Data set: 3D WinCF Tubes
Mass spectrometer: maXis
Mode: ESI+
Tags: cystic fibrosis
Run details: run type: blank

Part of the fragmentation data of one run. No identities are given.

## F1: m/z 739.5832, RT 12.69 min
BEGIN PEAKS
149.061[16]
151.082[15]
167.080[14]
169.051[45]
179.072[13]
184.074[15]
196.075[13]
197.078[13]
203.126[15]
205.955[15]
223.059[16]
241.069[100]
242.070[25]
243.943[26]
249.187[20]
257.060[23]
264.929[14]
369.186[13]
371.208[21]
391.266[16]
521.387[17]
593.450[13]
END PEAKS

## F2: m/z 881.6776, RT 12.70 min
BEGIN PEAKS
112.083[35]
155.172[29]
179.066[26]
191.074[39]
204.113[35]
217.770[27]
288.943[27]
289.206[31]
310.149[29]
334.139[27]
346.156[30]
357.302[29]
374.164[87]
375.171[100]
392.166[62]
393.170[28]
448.234[88]
505.296[28]
540.348[30]
560.352[34]
591.520[31]
810.601[61]
END PEAKS

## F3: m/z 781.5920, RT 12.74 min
BEGIN PEAKS
86.098[19]
101.068[81]
146.980[27]
155.185[19]
184.074[32]
189.137[19]
235.095[19]
251.091[25]
252.094[22]
279.085[100]
290.141[33]
297.095[75]
298.100[25]
339.294[18]
353.161[78]
373.200[19]
409.220[38]
465.282[23]
516.858[21]
599.499[29]
723.377[18]
723.505[27]
END PEAKS

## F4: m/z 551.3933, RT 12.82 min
BEGIN PEAKS
91.074[75]
104.005[64]
133.083[100]
148.031[58]
162.049[69]
181.043[64]
190.013[56]
190.037[69]
191.938[61]
193.985[58]
216.921[95]
253.119[73]
271.018[58]
289.055[60]
296.290[71]
300.291[80]
327.190[86]
381.068[78]
383.018[60]
407.474[80]
509.402[58]
549.480[55]
END PEAKS

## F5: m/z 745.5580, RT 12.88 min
BEGIN PEAKS
102.020[11]
107.963[12]
114.136[13]
155.180[10]
169.049[12]
181.053[11]
184.072[26]
241.069[26]
253.067[10]
258.072[12]
266.140[11]
321.919[11]
391.179[12]
447.252[11]
481.376[11]
526.815[12]
605.543[38]
606.545[13]
633.435[33]
634.441[12]
635.442[10]
745.560[100]
END PEAKS

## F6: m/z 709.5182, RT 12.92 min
BEGIN PEAKS
190.129[9]
300.988[8]
304.165[16]
366.150[9]
448.378[10]
462.286[8]
465.256[9]
495.266[34]
496.275[24]
551.332[62]
551.416[11]
552.332[18]
553.341[20]
607.392[100]
607.476[17]
608.397[33]
609.415[21]
663.457[79]
664.456[31]
665.464[14]
705.525[16]
706.518[38]
END PEAKS

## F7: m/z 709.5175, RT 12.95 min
BEGIN PEAKS
163.051[7]
226.119[7]
245.119[11]
439.192[8]
495.268[55]
496.274[14]
551.331[95]
551.454[8]
552.332[20]
553.340[19]
592.402[8]
607.392[100]
608.395[48]
609.401[13]
663.457[84]
664.458[60]
665.468[9]
666.490[7]
706.518[12]
706.581[9]
707.466[7]
707.513[11]
END PEAKS

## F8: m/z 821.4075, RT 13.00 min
BEGIN PEAKS
102.907[7]
154.097[10]
155.112[8]
157.094[7]
157.139[11]
158.094[8]
158.127[17]
158.153[8]
160.033[7]
162.096[7]
163.097[10]
177.068[8]
219.089[7]
233.071[8]
279.086[12]
297.090[9]
478.209[9]
685.242[7]
685.432[100]
685.515[7]
686.436[65]
687.438[7]
END PEAKS

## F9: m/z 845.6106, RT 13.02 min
BEGIN PEAKS
122.068[10]
142.108[11]
179.123[16]
180.118[13]
181.106[12]
181.138[11]
182.113[12]
183.186[12]
184.109[26]
186.103[11]
187.095[12]
193.202[11]
236.142[13]
265.191[14]
280.091[13]
295.088[12]
297.097[31]
299.076[10]
348.145[13]
608.405[14]
842.654[11]
845.613[100]
END PEAKS

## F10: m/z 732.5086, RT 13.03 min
BEGIN PEAKS
184.074[55]
298.966[9]
312.046[8]
392.289[8]
495.267[15]
496.341[10]
514.060[8]
551.326[20]
589.578[8]
591.548[10]
607.394[15]
608.399[9]
647.386[8]
663.448[16]
686.434[14]
687.445[100]
688.450[58]
688.545[8]
688.584[9]
689.455[10]
689.591[8]
690.439[8]
END PEAKS

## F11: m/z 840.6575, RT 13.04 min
BEGIN PEAKS
175.099[14]
175.121[19]
176.116[42]
178.094[23]
178.115[17]
178.132[16]
179.100[20]
179.125[26]
180.112[24]
181.096[11]
207.098[15]
235.094[16]
261.077[17]
279.085[62]
280.091[24]
297.097[100]
298.100[27]
336.143[13]
409.219[28]
521.338[19]
685.431[13]
782.557[11]
END PEAKS

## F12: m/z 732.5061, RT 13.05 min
BEGIN PEAKS
113.138[9]
124.995[8]
184.074[19]
226.956[10]
322.034[9]
339.295[9]
369.997[8]
495.247[8]
504.385[9]
551.328[11]
591.544[10]
591.586[9]
663.462[8]
686.433[20]
686.536[10]
687.444[100]
688.448[55]
688.559[9]
688.632[8]
689.447[17]
689.495[8]
730.763[8]
END PEAKS

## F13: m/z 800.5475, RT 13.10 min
BEGIN PEAKS
135.073[11]
136.088[32]
137.105[43]
138.099[100]
139.094[15]
139.120[10]
139.823[11]
140.082[17]
141.102[14]
142.094[22]
164.014[10]
179.120[11]
184.074[29]
214.154[10]
233.034[11]
321.090[10]
400.953[10]
437.283[10]
685.436[11]
751.053[11]
758.513[10]
798.597[22]
END PEAKS

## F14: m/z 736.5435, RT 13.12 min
BEGIN PEAKS
86.091[11]
112.982[10]
122.006[13]
125.002[10]
127.145[13]
144.079[10]
146.981[10]
155.185[15]
184.075[100]
184.896[11]
226.950[13]
263.243[12]
301.961[11]
321.169[12]
324.941[14]
332.847[11]
405.298[11]
461.473[11]
467.050[11]
489.489[11]
561.535[11]
597.346[11]
END PEAKS

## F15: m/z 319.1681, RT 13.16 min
BEGIN PEAKS
105.932[12]
115.060[12]
124.075[10]
136.095[9]
161.099[11]
184.988[8]
197.084[11]
198.104[10]
213.113[19]
214.114[12]
235.093[10]
236.102[25]
237.119[9]
250.107[9]
261.112[8]
262.132[16]
274.218[9]
276.147[8]
278.142[12]
280.110[9]
300.187[9]
319.166[100]
END PEAKS
